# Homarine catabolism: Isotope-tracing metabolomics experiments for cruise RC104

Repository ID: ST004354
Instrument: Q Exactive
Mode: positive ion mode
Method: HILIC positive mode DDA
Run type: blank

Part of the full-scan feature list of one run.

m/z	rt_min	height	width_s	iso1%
181.040	6.42	1.4e4	28	-
399.377	6.42	9.1e3	19	-
243.084	6.42	6.7e3	31	-
318.300	6.42	5.1e3	9	-
273.126	6.42	4.7e3	33	-
93.034	6.45	6.6e3	22	-
203.091	6.45	4.9e3	15	-
209.165	6.45	4.8e3	15	-
266.160	6.47	6.2e3	55	-
186.222	6.47	5.3e3	10	-
213.139	6.47	5.1e3	44	-
189.123	6.47	4.9e3	9	-
131.162	6.52	9.6e3	46	-
91.095	6.52	7.9e3	27	-
220.133	6.55	2.6e4	222	-
231.251	6.55	5.3e3	83	-
204.123	6.55	5.2e3	18	-
199.108	6.57	2.0e4	34	-
315.300	6.57	1.5e4	201	-
165.062	6.57	6.3e3	27	-
335.028	6.57	6.0e3	123	-
222.149	6.57	5.4e3	15	-
211.169	6.57	4.9e3	55	-
103.051	6.60	8.1e3	24	-
158.118	6.60	7.6e3	56	-
347.305	6.60	4.8e3	15	-
254.160	6.62	6.6e3	40	-
399.394	6.62	6.1e3	56	-
173.130	6.65	6.3e3	10	-
109.084	6.65	5.1e3	32	-
238.180	6.67	6.0e3	153	-
194.129	6.67	5.1e3	12	-
83.056	6.72	1.6e4	31	-
241.911	6.72	7.6e3	18	-
249.013	6.72	6.7e3	22	-
181.072	6.72	6.6e3	28	-
174.185	6.72	6.5e3	72	-
139.087	6.72	6.1e3	24	-
82.066	6.72	6.0e3	37	-
268.154	6.72	5.6e3	57	-
